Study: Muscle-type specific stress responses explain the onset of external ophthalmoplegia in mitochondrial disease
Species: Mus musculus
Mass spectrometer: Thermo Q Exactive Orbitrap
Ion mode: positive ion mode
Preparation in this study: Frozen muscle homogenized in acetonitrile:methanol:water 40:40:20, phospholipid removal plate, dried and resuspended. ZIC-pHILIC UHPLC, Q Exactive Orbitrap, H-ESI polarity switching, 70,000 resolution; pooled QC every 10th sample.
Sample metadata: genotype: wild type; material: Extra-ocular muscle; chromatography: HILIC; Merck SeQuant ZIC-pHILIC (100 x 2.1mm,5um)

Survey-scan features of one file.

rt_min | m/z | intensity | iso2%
6.16 | 400.177 | 9.4e4 | -
6.18 | 166.078 | 7.0e5 | -
6.18 | 229.143 | 4.6e5 | -
6.18 | 131.070 | 2.2e5 | -
6.18 | 476.229 | 1.4e5 | -
6.18 | 279.159 | 1.3e5 | -
6.18 | 303.071 | 1.2e5 | -
6.18 | 366.131 | 1.2e5 | -
6.18 | 75.044 | 1.2e5 | -
6.18 | 310.132 | 1.2e5 | -
6.18 | 229.246 | 9.8e4 | -
6.18 | 292.121 | 9.0e4 | -
6.18 | 57.288 | 9.0e4 | -
6.20 | 130.086 | 6.8e5 | -
6.20 | 420.222 | 2.5e5 | -
6.20 | 237.087 | 2.3e5 | -
6.20 | 70.065 | 2.0e5 | -
6.20 | 288.253 | 9.4e4 | -
6.20 | 241.128 | 9.2e4 | -
6.22 | 377.173 | 1.6e5 | -
6.22 | 60.058 | 1.3e5 | -
6.22 | 472.174 | 1.2e5 | -
6.22 | 166.116 | 9.9e4 | -
6.24 | 281.140 | 1.5e6 | -
6.24 | 118.065 | 6.2e5 | -
6.24 | 230.152 | 4.2e5 | -
6.24 | 250.051 | 3.4e5 | -
6.24 | 331.165 | 2.6e5 | -
6.24 | 245.077 | 1.8e5 | -
6.24 | 104.058 | 9.6e4 | -
6.24 | 95.024 | 9.0e4 | -
6.26 | 332.170 | 1.3e6 | -
6.26 | 131.049 | 8.0e5 | -
6.26 | 149.060 | 6.9e5 | -
6.26 | 190.086 | 6.5e5 | -
6.26 | 207.113 | 5.6e5 | -
6.26 | 167.083 | 5.3e5 | -
6.26 | 144.081 | 5.0e5 | -
6.26 | 404.218 | 3.4e5 | -
6.26 | 280.144 | 3.3e5 | -
6.26 | 93.070 | 2.7e5 | -
6.26 | 232.129 | 2.6e5 | -
6.26 | 214.180 | 1.5e5 | -
6.26 | 137.074 | 1.3e5 | -
6.26 | 87.044 | 8.9e4 | -
6.26 | 118.081 | 8.8e4 | -
6.28 | 445.222 | 1.0e6 | -
6.28 | 302.160 | 5.7e5 | -
6.28 | 263.130 | 2.5e5 | -
6.28 | 164.037 | 2.5e5 | -
6.28 | 80.049 | 1.3e5 | -
6.29 | 103.054 | 9.4e5 | -
6.29 | 166.098 | 3.9e5 | -
6.29 | 107.049 | 2.4e5 | -
6.29 | 166.107 | 1.8e5 | -
6.29 | 77.038 | 1.8e5 | -
6.29 | 120.085 | 1.4e5 | -
6.29 | 383.206 | 1.1e5 | -
6.29 | 113.034 | 1.0e5 | -
6.29 | 306.181 | 8.9e4 | -
6.31 | 218.211 | 1.3e6 | -
6.31 | 166.079 | 1.2e6 | -
6.31 | 166.080 | 9.9e5 | -
6.31 | 166.143 | 2.5e5 | -
6.31 | 91.054 | 2.5e5 | -
6.31 | 226.082 | 2.0e5 | -
6.31 | 137.075 | 1.9e5 | -
6.31 | 166.065 | 1.6e5 | -
6.31 | 89.071 | 1.3e5 | -
6.31 | 132.053 | 1.3e5 | -
6.33 | 112.076 | 2.5e5 | -
6.33 | 166.073 | 2.4e5 | -
6.33 | 402.192 | 1.4e5 | -
6.33 | 229.139 | 1.3e5 | -
6.33 | 405.221 | 1.1e5 | -
6.33 | 122.087 | 9.0e4 | -
6.33 | 191.089 | 8.8e4 | -
6.35 | 101.060 | 2.1e6 | -
6.35 | 83.049 | 1.2e6 | -
6.35 | 166.094 | 1.0e6 | -
6.35 | 168.090 | 4.3e5 | -
6.35 | 72.081 | 3.2e5 | -
6.35 | 146.027 | 1.8e5 | -
6.35 | 120.085 | 1.6e5 | -
6.35 | 126.066 | 1.5e5 | -
6.35 | 150.063 | 1.2e5 | -
6.35 | 120.090 | 1.0e5 | -
6.35 | 196.080 | 9.2e4 | -
6.37 | 71.049 | 1.7e6 | -
6.37 | 82.053 | 1.2e6 | -
6.37 | 160.097 | 1.1e6 | -
6.37 | 190.107 | 9.8e5 | -
6.37 | 89.060 | 4.5e5 | -
6.37 | 303.121 | 3.8e5 | -
6.37 | 318.191 | 3.8e5 | -
6.37 | 86.060 | 3.8e5 | -
6.37 | 120.074 | 3.0e5 | -
6.37 | 448.224 | 1.8e5 | -
6.37 | 410.155 | 1.5e5 | -
6.37 | 166.068 | 1.4e5 | -
6.37 | 271.140 | 1.1e5 | -
6.37 | 118.091 | 1.0e5 | -
6.37 | 141.113 | 9.5e4 | -
6.39 | 298.167 | 7.7e5 | -
6.39 | 227.139 | 3.1e5 | -
6.39 | 523.225 | 2.9e5 | -
6.39 | 236.141 | 1.6e5 | -
6.39 | 283.129 | 1.4e5 | -
6.39 | 541.147 | 9.9e4 | -
6.39 | 77.038 | 9.5e4 | -
6.41 | 330.060 | 1.7e6 | -
6.41 | 172.116 | 3.0e5 | -
6.41 | 262.117 | 1.7e5 | -
6.41 | 148.133 | 1.3e5 | -
6.41 | 117.091 | 1.1e5 | -
6.41 | 215.139 | 1.1e5 | -
6.41 | 568.158 | 1.1e5 | -
6.43 | 159.063 | 5.9e5 | -
6.43 | 319.096 | 3.7e5 | -
6.43 | 155.111 | 2.1e5 | -
6.43 | 206.102 | 1.2e5 | -
6.43 | 64.016 | 1.0e5 | -
6.43 | 212.149 | 8.9e4 | -
6.45 | 384.203 | 3.6e5 | -
6.45 | 297.170 | 2.4e5 | -
6.45 | 221.092 | 1.5e5 | -
6.45 | 246.133 | 1.4e5 | -
6.45 | 311.101 | 1.3e5 | -
6.47 | 139.098 | 2.8e5 | -
6.47 | 301.139 | 1.3e5 | -
6.47 | 295.124 | 1.3e5 | -
6.47 | 318.100 | 1.2e5 | -
6.47 | 162.076 | 9.5e4 | -
6.47 | 203.081 | 8.8e4 | -
6.49 | 276.180 | 9.2e5 | -
6.49 | 362.086 | 5.2e5 | -
6.49 | 404.185 | 2.8e5 | -
6.49 | 248.237 | 2.7e5 | -
6.49 | 254.140 | 2.7e5 | -
6.49 | 82.065 | 1.3e5 | -
6.49 | 408.209 | 1.3e5 | -
6.49 | 299.170 | 1.2e5 | -
6.49 | 466.098 | 9.0e4 | -
6.49 | 72.053 | 8.8e4 | -
6.51 | 165.076 | 2.3e5 | -
6.51 | 269.124 | 1.9e5 | -
6.51 | 237.114 | 1.8e5 | -
6.51 | 159.076 | 1.2e5 | -
6.51 | 417.178 | 1.0e5 | -
6.51 | 118.090 | 9.0e4 | -
6.55 | 161.092 | 9.7e5 | -
6.57 | 302.125 | 2.1e6 | -
6.57 | 138.043 | 1.4e6 | -
6.57 | 241.102 | 2.9e5 | -
6.59 | 297.130 | 2.2e5 | -
6.61 | 159.047 | 1.2e6 | 8
6.61 | 61.040 | 9.2e5 | -
6.61 | 73.065 | 1.2e5 | -
6.61 | 201.112 | 1.0e5 | -
6.63 | 128.071 | 4.9e5 | -
6.63 | 188.164 | 3.2e5 | -
6.63 | 212.118 | 2.6e5 | -
6.63 | 330.123 | 1.3e5 | -
6.63 | 253.144 | 1.2e5 | -
6.65 | 280.138 | 6.2e5 | -
6.65 | 137.053 | 5.7e5 | -
6.65 | 312.112 | 5.4e5 | -
6.65 | 137.002 | 3.9e5 | -
6.65 | 277.062 | 3.1e5 | -
6.65 | 303.129 | 2.6e5 | -
6.65 | 450.193 | 2.0e5 | -
6.65 | 456.206 | 1.4e5 | -
6.65 | 185.117 | 1.0e5 | -
6.65 | 125.071 | 9.0e4 | -
6.65 | 326.197 | 9.0e4 | -
6.66 | 144.102 | 1.8e6 | -
6.66 | 157.097 | 2.1e5 | -
6.66 | 168.123 | 1.8e5 | -
6.66 | 261.088 | 1.5e5 | -
6.66 | 172.133 | 1.2e5 | -
6.66 | 191.111 | 1.1e5 | -
6.66 | 171.138 | 9.5e4 | -
6.66 | 180.102 | 9.5e4 | -
6.68 | 159.028 | 1.4e6 | -
6.68 | 160.062 | 2.8e5 | -
6.68 | 149.117 | 2.5e5 | -
6.68 | 186.087 | 1.5e5 | -
6.68 | 117.102 | 1.4e5 | -
6.68 | 99.092 | 1.0e5 | -
6.68 | 141.091 | 9.0e4 | -
6.70 | 274.087 | 7.4e5 | -
6.70 | 119.035 | 6.4e5 | -
6.70 | 250.104 | 5.2e5 | -
6.70 | 178.073 | 4.0e5 | -
6.70 | 182.104 | 3.0e5 | -
6.70 | 154.072 | 2.2e5 | -
6.70 | 375.144 | 1.6e5 | -
6.70 | 188.128 | 1.5e5 | -
6.70 | 67.029 | 1.5e5 | -
6.70 | 110.035 | 1.2e5 | -
6.70 | 200.054 | 1.2e5 | -
6.70 | 171.076 | 1.1e5 | -
6.70 | 146.081 | 1.0e5 | -
6.70 | 184.206 | 8.9e4 | -
6.72 | 225.131 | 2.1e5 | -
6.72 | 274.081 | 1.6e5 | -
6.72 | 62.037 | 1.5e5 | -
6.72 | 136.038 | 1.2e5 | -
6.72 | 200.128 | 1.0e5 | -
6.72 | 256.175 | 9.7e4 | -
6.72 | 210.170 | 9.2e4 | -
6.72 | 87.044 | 8.9e4 | -
6.74 | 137.041 | 2.3e6 | -
6.74 | 175.002 | 2.2e6 | -
6.74 | 187.108 | 8.0e5 | -
6.74 | 197.113 | 5.3e5 | -
6.74 | 198.087 | 4.3e5 | -
6.74 | 137.038 | 4.2e5 | -
6.74 | 55.029 | 1.6e5 | -
6.74 | 211.133 | 1.1e5 | -
6.74 | 160.031 | 9.0e4 | -
6.76 | 130.050 | 1.4e6 | -
6.76 | 88.076 | 9.3e5 | -
6.76 | 137.054 | 4.6e5 | -
6.76 | 59.062 | 4.2e5 | -
6.76 | 137.036 | 3.1e5 | -
6.76 | 58.065 | 2.5e5 | -
6.76 | 98.096 | 1.5e5 | -
6.76 | 118.082 | 1.4e5 | -
6.76 | 224.114 | 1.1e5 | -
6.76 | 132.138 | 1.0e5 | -
6.78 | 137.050 | 1.4e6 | -
6.78 | 295.066 | 6.6e5 | -
6.78 | 311.040 | 3.5e5 | -
6.78 | 191.085 | 1.5e5 | -
6.80 | 62.037 | 5.8e5 | -
6.80 | 307.151 | 1.6e5 | -
6.82 | 102.066 | 2.2e6 | -
6.82 | 197.078 | 3.6e5 | -
6.82 | 148.097 | 3.5e5 | -
6.82 | 353.145 | 2.1e5 | -
6.82 | 177.000 | 2.0e5 | -
6.82 | 186.185 | 1.8e5 | -
6.82 | 229.166 | 1.2e5 | -
6.82 | 126.055 | 1.0e5 | -
6.82 | 305.303 | 9.3e4 | -
6.84 | 102.066 | 2.2e6 | -
6.84 | 58.065 | 3.0e5 | -
6.84 | 190.082 | 2.3e5 | -
6.86 | 327.141 | 1.7e5 | -
6.88 | 195.099 | 2.9e5 | -
6.88 | 59.073 | 1.5e5 | -
6.90 | 218.211 | 9.1e5 | -
6.90 | 59.062 | 2.8e5 | -
6.90 | 234.206 | 1.4e5 | -
6.92 | 122.069 | 1.9e5 | -
6.92 | 78.066 | 1.0e5 | -
6.94 | 202.155 | 2.4e5 | -
6.96 | 62.043 | 1.7e6 | -
6.98 | 58.065 | 4.2e5 | -
6.98 | 219.098 | 2.3e5 | -
6.98 | 423.182 | 1.1e5 | -
7.00 | 62.043 | 1.8e6 | -
7.00 | 191.103 | 6.9e5 | -
7.00 | 203.074 | 1.0e5 | -
7.01 | 62.037 | 1.2e6 | -
7.01 | 176.139 | 8.0e5 | -
7.01 | 381.071 | 3.2e5 | -
7.01 | 254.123 | 9.7e4 | -
7.03 | 85.028 | 1.6e5 | -
7.05 | 62.043 | 1.5e6 | -
7.05 | 58.065 | 5.1e5 | -
7.05 | 197.059 | 1.8e5 | -
7.07 | 237.097 | 3.3e5 | -
7.07 | 59.073 | 2.8e5 | -
7.07 | 381.084 | 1.7e5 | -
7.09 | 203.184 | 6.9e5 | -
7.09 | 218.212 | 6.4e5 | -
7.09 | 192.159 | 4.2e5 | -
7.09 | 268.104 | 3.8e5 | -
7.09 | 61.043 | 2.9e5 | -
7.09 | 200.045 | 1.3e5 | -
7.09 | 172.170 | 8.8e4 | -
7.11 | 276.101 | 9.3e5 | -
7.11 | 364.136 | 2.9e5 | -
7.11 | 61.053 | 2.9e5 | -
7.11 | 397.059 | 2.0e5 | -
7.11 | 144.096 | 1.3e5 | -
7.11 | 204.106 | 1.2e5 | -
7.11 | 244.112 | 9.3e4 | -
7.11 | 184.170 | 8.8e4 | -
7.13 | 112.051 | 5.8e5 | -
7.13 | 219.086 | 2.6e5 | -
7.13 | 455.188 | 1.9e5 | -
7.13 | 118.090 | 1.3e5 | -
7.15 | 259.079 | 1.6e5 | -
7.15 | 200.085 | 9.6e4 | -
7.17 | 328.223 | 6.5e5 | -
7.17 | 228.098 | 5.9e5 | -
7.19 | 58.065 | 9.2e5 | -
7.19 | 85.028 | 4.7e5 | -
7.19 | 166.053 | 1.6e5 | -
7.19 | 412.234 | 1.6e5 | -
7.19 | 129.102 | 1.5e5 | -
7.19 | 369.195 | 1.2e5 | -
7.19 | 315.158 | 1.1e5 | -
7.21 | 159.113 | 4.1e5 | -
7.21 | 132.095 | 2.3e5 | -
7.21 | 688.155 | 2.0e5 | -
7.21 | 243.170 | 1.4e5 | -
7.21 | 306.263 | 1.1e5 | -
7.21 | 141.113 | 1.1e5 | -
7.21 | 491.200 | 8.9e4 | -
7.23 | 261.127 | 5.4e5 | -
7.23 | 266.151 | 3.0e5 | -
7.23 | 133.108 | 1.8e5 | -
7.23 | 209.153 | 1.7e5 | -
7.23 | 419.315 | 1.4e5 | -
7.23 | 212.149 | 9.0e4 | -
7.25 | 116.107 | 7.8e5 | -
7.25 | 141.066 | 7.7e5 | -
7.25 | 368.191 | 7.3e5 | -
7.25 | 204.093 | 1.6e5 | -
7.25 | 170.117 | 1.1e5 | -
7.25 | 340.160 | 9.1e4 | -
7.25 | 181.040 | 8.9e4 | -
7.27 | 328.160 | 6.9e5 | -
7.27 | 85.028 | 6.3e5 | -
7.27 | 133.099 | 3.2e5 | -
7.27 | 240.142 | 1.2e5 | -
7.27 | 191.110 | 1.2e5 | -
7.27 | 234.134 | 1.2e5 | -
7.29 | 370.233 | 7.0e5 | -
7.29 | 490.198 | 4.1e5 | -
7.29 | 173.128 | 4.0e5 | -
7.29 | 145.061 | 3.4e5 | -
7.29 | 148.060 | 2.5e5 | -
7.29 | 118.090 | 2.0e5 | -
7.29 | 210.170 | 1.1e5 | -
7.29 | 197.113 | 9.3e4 | -
7.31 | 58.065 | 1.1e6 | -
7.31 | 200.237 | 4.8e5 | -
7.31 | 646.287 | 2.1e5 | -
7.31 | 222.112 | 1.9e5 | -
7.33 | 218.211 | 7.2e5 | -
7.35 | 162.076 | 1.7e6 | -
7.35 | 193.143 | 3.5e5 | -
7.35 | 263.196 | 2.5e5 | -
7.35 | 320.181 | 2.3e5 | -
7.35 | 132.061 | 1.3e5 | -
7.35 | 132.112 | 1.0e5 | -
7.37 | 262.128 | 8.4e5 | -
7.37 | 132.106 | 6.9e5 | -
7.37 | 329.005 | 3.5e5 | -
7.37 | 172.060 | 2.3e5 | -
7.37 | 100.112 | 2.0e5 | -
7.37 | 84.044 | 1.9e5 | -
7.37 | 129.066 | 1.5e5 | -
7.37 | 119.070 | 1.4e5 | -
7.38 | 189.087 | 1.8e6 | -
7.38 | 280.139 | 1.3e6 | -
7.38 | 204.043 | 4.2e5 | -
7.38 | 165.076 | 2.8e5 | -
7.38 | 116.071 | 2.5e5 | -
7.38 | 228.196 | 2.3e5 | -
7.38 | 371.315 | 1.3e5 | -
7.40 | 59.073 | 8.8e5 | -
7.40 | 120.102 | 7.0e5 | -
7.40 | 204.088 | 3.9e5 | -
7.40 | 209.092 | 3.4e5 | -
7.40 | 106.086 | 1.9e5 | -
7.40 | 171.076 | 1.5e5 | -
7.42 | 58.064 | 4.2e5 | -
7.42 | 102.055 | 3.3e5 | -
7.42 | 343.189 | 1.9e5 | -
7.42 | 331.002 | 1.7e5 | -
7.44 | 130.159 | 4.5e5 | -
7.44 | 208.071 | 3.1e5 | -
7.46 | 216.098 | 5.5e5 | -
7.46 | 157.142 | 2.3e5 | -
7.46 | 73.016 | 2.1e5 | -
7.48 | 225.131 | 3.0e5 | -
7.48 | 212.090 | 2.0e5 | -
7.48 | 183.102 | 1.8e5 | -
7.48 | 144.066 | 1.7e5 | -
7.50 | 205.119 | 1.2e6 | -
7.50 | 144.982 | 5.3e5 | -
7.50 | 204.356 | 2.9e5 | -
7.50 | 178.108 | 2.0e5 | -
7.52 | 156.138 | 2.1e6 | -
7.52 | 145.050 | 1.2e6 | -
7.52 | 319.115 | 3.7e5 | -
7.52 | 146.980 | 2.6e5 | -
7.54 | 100.112 | 6.6e5 | -
7.54 | 204.432 | 4.5e5 | -
7.54 | 251.185 | 3.5e5 | -
7.54 | 203.891 | 3.0e5 | -
7.54 | 61.041 | 2.4e5 | -
7.56 | 102.091 | 7.3e5 | -
7.56 | 60.081 | 5.8e5 | -
